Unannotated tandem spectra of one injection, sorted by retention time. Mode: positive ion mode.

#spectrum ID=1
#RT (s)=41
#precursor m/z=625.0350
peak 331.9536 / 3.8
peak 393.9714 / 6.9
peak 413.9736 / 5.3
peak 475.9911 / 4.4
peak 477.9899 / 9.3
peak 540.0052 / 19.2
peak 541.0074 / 4.0
peak 558.0170 / 6.9
peak 622.0282 / 100.0
peak 623.0305 / 44.8

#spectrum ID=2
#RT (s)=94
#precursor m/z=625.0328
peak 393.9692 / 3.6
peak 413.9751 / 3.2
peak 455.9887 / 3.7
peak 475.9925 / 5.1
peak 477.9885 / 7.4
peak 540.0056 / 15.2
peak 541.0099 / 3.9
peak 558.0158 / 7.0
peak 622.0291 / 100.0
peak 623.0312 / 33.3

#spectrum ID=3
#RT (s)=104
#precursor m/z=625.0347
peak 331.9548 / 3.5
peak 393.9699 / 5.7
peak 455.9870 / 3.3
peak 475.9916 / 5.1
peak 477.9898 / 6.7
peak 540.0043 / 17.1
peak 541.0066 / 5.2
peak 558.0153 / 7.3
peak 622.0289 / 100.0
peak 623.0320 / 37.6

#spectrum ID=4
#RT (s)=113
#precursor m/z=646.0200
peak 165.0878 / 14.2
peak 331.9484 / 14.4
peak 347.1794 / 13.7
peak 454.8553 / 16.7
peak 499.8712 / 14.2
peak 517.4732 / 12.9
peak 519.3063 / 14.4
peak 526.8492 / 17.0
peak 526.8994 / 14.0
peak 644.0074 / 100.0

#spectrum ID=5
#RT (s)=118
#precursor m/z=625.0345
peak 393.9709 / 3.7
peak 415.9713 / 3.4
peak 455.9869 / 5.2
peak 475.9893 / 4.4
peak 477.9895 / 7.1
peak 540.0058 / 16.5
peak 541.0087 / 4.0
peak 558.0150 / 6.3
peak 622.0281 / 100.0
peak 623.0310 / 34.9

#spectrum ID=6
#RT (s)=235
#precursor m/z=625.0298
peak 331.9528 / 4.0
peak 393.9698 / 4.4
peak 455.9846 / 5.6
peak 475.9930 / 4.4
peak 477.9894 / 7.3
peak 540.0058 / 17.0
peak 558.0162 / 5.0
peak 559.0178 / 3.1
peak 622.0286 / 100.0
peak 623.0313 / 37.8

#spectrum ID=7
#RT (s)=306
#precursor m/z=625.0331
peak 289.9409 / 4.4
peak 331.9514 / 4.4
peak 393.9684 / 6.2
peak 475.9946 / 5.7
peak 477.9886 / 7.8
peak 540.0039 / 14.6
peak 541.0035 / 5.6
peak 558.0168 / 5.8
peak 622.0283 / 100.0
peak 623.0302 / 41.2

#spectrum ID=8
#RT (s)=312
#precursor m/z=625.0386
peak 351.9608 / 3.5
peak 393.9726 / 7.3
peak 455.9866 / 5.4
peak 475.9920 / 7.0
peak 477.9882 / 8.5
peak 540.0051 / 20.3
peak 541.0069 / 6.8
peak 558.0145 / 7.1
peak 622.0291 / 100.0
peak 623.0308 / 37.7

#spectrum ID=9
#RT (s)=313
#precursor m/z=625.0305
peak 393.9675 / 7.1
peak 415.9706 / 3.7
peak 455.9836 / 4.4
peak 475.9926 / 3.5
peak 477.9876 / 9.4
peak 540.0024 / 19.8
peak 541.0079 / 3.9
peak 558.0148 / 6.1
peak 622.0285 / 100.0
peak 623.0305 / 43.1

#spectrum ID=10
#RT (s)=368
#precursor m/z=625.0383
peak 393.9702 / 5.8
peak 413.9756 / 4.0
peak 455.9820 / 5.2
peak 475.9946 / 5.7
peak 477.9889 / 7.0
peak 540.0061 / 17.8
peak 541.0092 / 5.9
peak 558.0179 / 8.2
peak 622.0291 / 100.0
peak 623.0310 / 48.7

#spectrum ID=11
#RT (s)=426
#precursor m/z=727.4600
peak 171.0621 / 8.1
peak 259.0947 / 8.3
peak 269.8567 / 8.2
peak 353.1656 / 7.7
peak 392.8751 / 8.0
peak 403.1828 / 7.7
peak 425.1533 / 7.6
peak 540.0137 / 9.6
peak 566.3735 / 8.3
peak 727.4594 / 100.0

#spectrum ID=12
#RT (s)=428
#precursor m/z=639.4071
peak 164.1470 / 7.0
peak 287.1450 / 9.3
peak 307.0690 / 7.7
peak 337.1852 / 7.3
peak 343.1359 / 6.8
peak 357.2261 / 12.5
peak 399.3440 / 7.5
peak 425.3788 / 6.7
peak 457.1826 / 6.7
peak 639.4062 / 100.0

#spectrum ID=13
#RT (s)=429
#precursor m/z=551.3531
peak 151.1062 / 5.2
peak 156.0729 / 6.0
peak 168.9470 / 5.6
peak 214.0657 / 5.8
peak 215.0922 / 5.3
peak 243.0197 / 5.3
peak 251.0590 / 5.7
peak 288.9206 / 5.3
peak 308.1742 / 5.3
peak 551.3547 / 100.0

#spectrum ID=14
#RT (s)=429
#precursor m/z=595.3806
peak 258.1548 / 9.9
peak 271.1580 / 8.1
peak 277.1122 / 9.2
peak 323.2575 / 12.1
peak 360.2202 / 8.3
peak 368.1758 / 8.2
peak 502.1772 / 8.4
peak 524.7078 / 9.5
peak 593.4062 / 8.2
peak 595.3817 / 100.0

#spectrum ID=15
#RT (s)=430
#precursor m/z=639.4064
peak 146.9707 / 8.4
peak 240.9971 / 10.0
peak 268.0050 / 8.7
peak 321.2398 / 8.3
peak 339.2235 / 19.9
peak 357.1405 / 10.6
peak 357.2290 / 39.4
peak 363.1010 / 9.4
peak 375.2310 / 9.7
peak 639.4116 / 100.0

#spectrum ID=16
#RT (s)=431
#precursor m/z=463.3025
peak 93.0721 / 10.9
peak 97.1002 / 10.6
peak 132.0583 / 12.2
peak 164.9194 / 23.8
peak 182.0386 / 11.6
peak 199.1940 / 10.8
peak 346.2396 / 14.7
peak 347.2428 / 13.7
peak 405.2329 / 11.7
peak 463.3011 / 100.0

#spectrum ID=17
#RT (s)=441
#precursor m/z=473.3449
peak 131.0323 / 4.1
peak 133.0907 / 4.4
peak 174.0417 / 4.3
peak 192.1175 / 4.9
peak 246.9715 / 5.2
peak 252.9589 / 4.0
peak 300.0622 / 4.1
peak 353.2068 / 4.1
peak 413.1391 / 4.1
peak 473.3441 / 100.0

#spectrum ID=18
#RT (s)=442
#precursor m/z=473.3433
peak 119.0883 / 7.9
peak 174.0390 / 9.5
peak 190.0125 / 8.8
peak 228.0744 / 9.5
peak 253.0378 / 8.3
peak 343.2131 / 8.0
peak 345.1862 / 8.0
peak 372.8441 / 8.8
peak 373.2280 / 9.6
peak 473.3436 / 100.0

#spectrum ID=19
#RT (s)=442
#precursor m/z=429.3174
peak 123.1157 / 5.3
peak 171.0178 / 6.5
peak 263.2002 / 5.1
peak 311.2932 / 5.0
peak 324.3257 / 11.6
peak 325.3282 / 8.9
peak 355.1988 / 6.4
peak 371.1938 / 6.9
peak 423.0324 / 5.5
peak 429.3185 / 100.0

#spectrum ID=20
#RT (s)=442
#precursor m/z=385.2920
peak 97.9956 / 9.7
peak 145.0442 / 8.5
peak 260.9282 / 11.8
peak 319.3469 / 8.6
peak 324.2109 / 8.2
peak 324.3219 / 16.8
peak 325.3343 / 8.6
peak 357.2303 / 8.6
peak 363.1843 / 8.5
peak 385.2910 / 100.0

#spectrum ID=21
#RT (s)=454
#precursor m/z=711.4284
peak 122.0703 / 11.0
peak 267.8717 / 9.7
peak 274.9061 / 9.4
peak 311.1339 / 9.0
peak 341.2017 / 9.2
peak 416.8406 / 15.9
peak 453.1578 / 10.4
peak 509.9588 / 11.0
peak 552.8909 / 11.7
peak 711.4230 / 100.0

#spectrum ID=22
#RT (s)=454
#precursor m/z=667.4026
peak 136.0657 / 9.0
peak 322.2312 / 9.5
peak 337.1087 / 9.1
peak 337.1973 / 9.5
peak 360.8621 / 9.4
peak 366.9144 / 8.6
peak 371.1802 / 12.8
peak 376.8896 / 8.9
peak 538.4536 / 9.1
peak 667.3994 / 100.0

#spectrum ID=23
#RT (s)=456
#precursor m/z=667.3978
peak 199.0595 / 14.8
peak 209.8805 / 15.2
peak 339.0165 / 15.5
peak 344.1161 / 16.9
peak 385.2055 / 17.6
peak 417.1611 / 15.7
peak 437.1194 / 16.2
peak 530.8138 / 15.0
peak 662.9547 / 15.2
peak 667.3982 / 100.0

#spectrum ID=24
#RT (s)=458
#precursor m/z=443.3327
peak 125.1001 / 14.5
peak 174.0468 / 8.8
peak 182.9894 / 10.7
peak 195.1076 / 8.5
peak 245.0568 / 11.0
peak 255.0276 / 9.7
peak 255.0657 / 9.6
peak 309.1101 / 8.5
peak 355.2157 / 9.9
peak 443.3313 / 100.0

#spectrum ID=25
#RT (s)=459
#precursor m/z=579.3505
peak 155.0291 / 16.1
peak 244.0776 / 14.2
peak 293.2076 / 14.4
peak 300.9201 / 14.8
peak 301.1383 / 24.8
peak 311.2592 / 14.6
peak 346.8653 / 16.1
peak 510.2056 / 18.5
peak 576.4202 / 23.1
peak 579.3482 / 100.0

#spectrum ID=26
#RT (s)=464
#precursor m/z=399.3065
peak 133.9775 / 7.5
peak 149.1381 / 10.7
peak 234.9771 / 7.5
peak 241.1561 / 7.5
peak 253.8765 / 7.5
peak 314.8723 / 7.5
peak 330.1080 / 8.6
peak 337.2326 / 8.0
peak 376.8817 / 8.3
peak 399.3071 / 100.0

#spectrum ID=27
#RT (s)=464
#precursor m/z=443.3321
peak 90.9763 / 9.3
peak 100.0132 / 9.8
peak 190.1688 / 7.2
peak 239.0690 / 7.9
peak 248.9404 / 6.8
peak 310.9163 / 7.1
peak 315.1793 / 7.8
peak 359.2437 / 8.5
peak 401.1216 / 6.9
peak 443.3350 / 100.0

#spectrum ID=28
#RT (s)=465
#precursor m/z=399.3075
peak 84.0810 / 13.2
peak 133.9659 / 12.2
peak 159.0022 / 12.0
peak 164.9579 / 13.1
peak 181.0316 / 12.7
peak 187.9165 / 14.2
peak 202.1510 / 11.6
peak 223.8996 / 12.7
peak 312.3025 / 12.0
peak 399.3082 / 100.0

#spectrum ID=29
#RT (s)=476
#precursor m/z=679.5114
peak 305.2470 / 28.2
peak 321.9347 / 6.3
peak 349.2275 / 14.4
peak 349.2698 / 11.6
peak 350.2722 / 11.4
peak 351.2491 / 100.0
peak 352.2569 / 18.2
peak 353.2647 / 13.6
peak 354.0769 / 13.1
peak 677.4797 / 11.9

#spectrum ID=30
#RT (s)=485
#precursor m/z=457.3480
peak 99.1186 / 12.6
peak 169.0788 / 12.3
peak 207.0762 / 13.0
peak 256.2597 / 11.6
peak 257.2643 / 12.0
peak 355.1924 / 11.5
peak 361.1263 / 12.0
peak 363.0328 / 11.5
peak 409.2327 / 12.3
peak 457.3499 / 100.0

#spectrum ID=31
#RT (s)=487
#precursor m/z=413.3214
peak 164.9272 / 11.5
peak 191.1061 / 10.5
peak 208.0613 / 10.7
peak 209.0374 / 13.7
peak 213.0169 / 10.5
peak 315.0733 / 10.5
peak 327.2296 / 14.3
peak 343.2314 / 13.0
peak 389.2227 / 11.1
peak 413.3208 / 100.0

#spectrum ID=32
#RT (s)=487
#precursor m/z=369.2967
peak 50.9578 / 14.3
peak 238.0189 / 12.9
peak 259.0370 / 13.7
peak 260.1772 / 12.9
peak 268.9266 / 14.5
peak 275.9649 / 15.5
peak 279.1942 / 14.1
peak 325.3358 / 23.3
peak 327.2289 / 18.8
peak 369.2936 / 100.0

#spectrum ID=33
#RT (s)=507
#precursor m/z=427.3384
peak 109.1038 / 6.7
peak 139.0734 / 7.5
peak 157.1002 / 7.2
peak 232.9972 / 7.2
peak 317.1550 / 7.4
peak 324.3196 / 7.2
peak 328.1746 / 6.9
peak 357.2303 / 7.4
peak 371.1912 / 7.6
peak 427.3383 / 100.0

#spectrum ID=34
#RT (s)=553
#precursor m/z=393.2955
peak 121.0290 / 7.3
peak 149.0232 / 100.0
peak 149.0602 / 9.0
peak 150.0275 / 21.2
peak 167.0351 / 10.9
peak 279.1609 / 7.0
peak 281.1763 / 9.6
peak 303.2303 / 9.2
peak 349.2351 / 11.6
peak 393.2951 / 11.1

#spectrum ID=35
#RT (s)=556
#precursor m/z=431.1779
peak 219.0768 / 7.4
peak 233.0791 / 7.0
peak 234.1942 / 7.6
peak 252.2823 / 7.3
peak 373.2338 / 6.8
peak 415.1360 / 8.3
peak 416.1440 / 7.7
peak 420.2073 / 8.5
peak 429.3110 / 9.3
peak 431.1779 / 100.0

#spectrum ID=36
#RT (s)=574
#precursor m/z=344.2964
peak 139.0524 / 12.1
peak 149.1550 / 12.2
peak 152.0656 / 12.7
peak 201.1206 / 10.9
peak 235.1324 / 11.6
peak 273.1653 / 20.5
peak 298.1812 / 12.1
peak 315.2568 / 11.9
peak 329.1838 / 12.6
peak 344.2943 / 100.0

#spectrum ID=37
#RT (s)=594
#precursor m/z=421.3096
peak 108.0329 / 7.2
peak 146.9790 / 10.1
peak 209.0632 / 7.0
peak 221.0499 / 10.4
peak 309.1876 / 6.9
peak 321.1452 / 12.9
peak 349.1977 / 7.7
peak 365.2460 / 25.3
peak 366.2467 / 13.0
peak 421.3091 / 100.0

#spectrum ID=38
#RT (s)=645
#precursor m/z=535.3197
peak 90.9782 / 9.8
peak 237.0447 / 8.5
peak 243.1375 / 10.2
peak 245.1149 / 9.7
peak 249.1193 / 8.6
peak 261.1820 / 8.6
peak 271.1165 / 14.8
peak 301.2092 / 12.0
peak 453.7885 / 8.9
peak 535.3223 / 100.0

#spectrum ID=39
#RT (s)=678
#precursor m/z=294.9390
peak 90.9764 / 16.7
peak 115.9631 / 100.0
peak 117.9595 / 63.2
peak 119.9568 / 18.2
peak 133.9756 / 32.3
peak 158.9632 / 21.3
peak 171.0857 / 13.3
peak 193.1054 / 10.4
peak 229.9584 / 12.1
peak 254.2815 / 12.5

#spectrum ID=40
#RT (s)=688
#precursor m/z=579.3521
peak 90.9784 / 15.6
peak 106.9490 / 10.6
peak 267.0073 / 9.8
peak 327.2196 / 22.0
peak 328.2359 / 18.5
peak 343.2099 / 9.8
peak 374.2413 / 14.6
peak 401.1542 / 9.5
peak 453.1076 / 9.5
peak 579.3475 / 100.0

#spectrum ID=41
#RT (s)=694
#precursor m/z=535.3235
peak 144.9297 / 13.4
peak 163.0014 / 19.4
peak 202.0385 / 13.4
peak 301.1381 / 21.7
peak 301.2070 / 13.4
peak 354.9769 / 14.3
peak 450.2206 / 15.7
peak 481.0267 / 14.7
peak 532.3917 / 20.5
peak 535.3244 / 100.0

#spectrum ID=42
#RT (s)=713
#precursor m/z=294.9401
peak 108.9049 / 11.4
peak 115.9643 / 100.0
peak 117.9596 / 76.5
peak 119.9545 / 25.2
peak 133.9740 / 29.4
peak 137.9812 / 10.5
peak 211.9513 / 13.0
peak 213.9413 / 14.1
peak 229.9562 / 18.7
peak 254.1403 / 11.1

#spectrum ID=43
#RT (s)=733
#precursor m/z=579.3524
peak 176.9734 / 14.4
peak 184.8881 / 12.1
peak 207.9789 / 13.2
peak 260.2679 / 12.3
peak 272.2565 / 11.7
peak 368.6843 / 12.5
peak 493.2406 / 12.3
peak 496.1248 / 12.1
peak 572.7990 / 13.6
peak 579.3519 / 100.0

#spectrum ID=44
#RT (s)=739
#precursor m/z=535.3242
peak 90.9758 / 10.3
peak 274.1065 / 9.3
peak 301.2073 / 16.4
peak 329.2103 / 9.5
peak 429.4612 / 10.1
peak 447.2538 / 9.5
peak 488.3555 / 9.7
peak 490.3193 / 9.5
peak 533.3513 / 10.0
peak 535.3245 / 100.0

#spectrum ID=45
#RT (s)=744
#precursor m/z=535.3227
peak 65.9260 / 12.5
peak 111.0414 / 14.6
peak 198.9920 / 15.2
peak 278.8057 / 12.7
peak 297.1145 / 15.6
peak 301.2123 / 13.3
peak 339.1151 / 15.8
peak 354.9790 / 19.9
peak 367.1590 / 12.9
peak 535.3253 / 100.0

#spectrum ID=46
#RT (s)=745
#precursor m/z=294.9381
peak 90.9773 / 16.0
peak 104.0696 / 9.5
peak 115.9631 / 100.0
peak 117.9598 / 64.8
peak 133.9692 / 17.8
peak 134.9987 / 9.0
peak 158.9602 / 10.1
peak 212.9531 / 9.8
peak 229.9598 / 15.6
peak 254.2878 / 11.1

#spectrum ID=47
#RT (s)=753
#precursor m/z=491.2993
peak 158.9625 / 25.0
peak 199.0233 / 12.7
peak 210.1920 / 13.9
peak 221.0031 / 16.0
peak 233.0737 / 13.1
peak 302.1426 / 13.1
peak 314.9822 / 12.1
peak 354.9841 / 13.1
peak 427.2223 / 12.3
peak 491.2995 / 100.0

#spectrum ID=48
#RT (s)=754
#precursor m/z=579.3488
peak 174.9952 / 12.4
peak 183.0650 / 10.9
peak 255.0602 / 12.8
peak 289.1035 / 12.4
peak 327.2273 / 12.2
peak 343.2231 / 14.7
peak 445.0401 / 14.9
peak 515.3607 / 11.1
peak 564.0632 / 18.7
peak 579.3497 / 100.0

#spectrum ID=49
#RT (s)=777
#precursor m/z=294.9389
peak 115.9631 / 88.1
peak 116.9697 / 20.0
peak 117.9596 / 100.0
peak 119.9531 / 15.4
peak 130.8663 / 13.2
peak 132.9738 / 13.3
peak 135.9698 / 18.4
peak 182.8363 / 12.3
peak 211.9463 / 13.2
peak 213.9428 / 19.8

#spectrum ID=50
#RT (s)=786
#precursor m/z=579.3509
peak 175.0346 / 13.1
peak 185.0203 / 9.2
peak 188.0013 / 8.8
peak 203.0313 / 8.4
peak 233.0190 / 8.3
peak 324.1219 / 8.5
peak 327.2261 / 29.4
peak 343.2131 / 13.3
peak 373.2275 / 11.9
peak 579.3492 / 100.0

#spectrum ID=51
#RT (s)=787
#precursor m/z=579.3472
peak 105.0353 / 13.1
peak 217.0810 / 10.7
peak 327.2245 / 19.9
peak 343.2313 / 14.6
peak 344.2160 / 11.8
peak 354.9764 / 12.5
peak 378.2186 / 10.5
peak 379.1780 / 12.0
peak 513.1965 / 12.5
peak 579.3498 / 100.0

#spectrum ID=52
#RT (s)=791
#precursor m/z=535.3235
peak 85.0978 / 12.8
peak 158.9707 / 11.8
peak 162.9726 / 10.3
peak 162.9947 / 12.0
peak 215.0970 / 12.0
peak 234.0672 / 10.8
peak 279.0122 / 10.6
peak 301.2175 / 14.8
peak 339.8925 / 10.8
peak 535.3235 / 100.0

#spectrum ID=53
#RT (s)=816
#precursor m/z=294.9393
peak 115.9641 / 91.8
peak 117.9598 / 100.0
peak 119.9585 / 14.1
peak 133.9760 / 20.0
peak 134.9919 / 10.2
peak 139.9612 / 11.5
peak 139.9918 / 10.7
peak 169.1772 / 11.4
peak 229.9580 / 11.2
peak 231.9508 / 11.5

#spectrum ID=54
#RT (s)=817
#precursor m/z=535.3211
peak 173.8632 / 10.9
peak 235.0104 / 11.3
peak 278.0791 / 10.9
peak 301.2074 / 14.8
peak 321.0471 / 10.7
peak 327.2245 / 10.7
peak 364.9744 / 10.6
peak 497.2040 / 10.6
peak 497.6518 / 11.5
peak 535.3264 / 100.0

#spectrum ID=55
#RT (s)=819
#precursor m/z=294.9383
peak 115.9642 / 100.0
peak 117.9583 / 40.5
peak 119.9554 / 13.4
peak 133.9727 / 15.0
peak 135.9687 / 12.0
peak 158.9658 / 15.2
peak 211.9464 / 15.9
peak 229.9590 / 11.7
peak 231.9517 / 13.2
peak 254.2826 / 17.6

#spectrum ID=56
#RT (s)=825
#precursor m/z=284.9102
peak 115.9630 / 77.5
peak 192.8741 / 52.1
peak 210.8849 / 97.4
peak 215.8932 / 52.1
peak 220.8697 / 100.0
peak 228.8946 / 41.2
peak 230.8740 / 35.2
peak 233.9015 / 74.9
peak 235.8928 / 46.9
peak 238.8809 / 41.6

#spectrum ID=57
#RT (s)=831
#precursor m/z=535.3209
peak 155.0414 / 10.2
peak 164.9553 / 11.2
peak 234.0820 / 9.9
peak 267.0424 / 10.1
peak 303.9278 / 10.1
peak 308.9948 / 13.1
peak 325.2104 / 14.1
peak 401.2729 / 10.1
peak 410.1944 / 11.5
peak 535.3212 / 100.0

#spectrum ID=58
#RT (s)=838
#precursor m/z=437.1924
peak 132.9884 / 28.1
peak 182.1623 / 13.9
peak 207.0878 / 13.9
peak 292.1433 / 15.0
peak 325.2119 / 17.3
peak 327.2270 / 25.1
peak 371.1919 / 14.3
peak 403.9938 / 15.8
peak 435.3220 / 14.1
peak 437.1923 / 100.0

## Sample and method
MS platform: maXis
Sample: method: C18 reverse phase, positive ESI LC-MS/MS; run type: blank
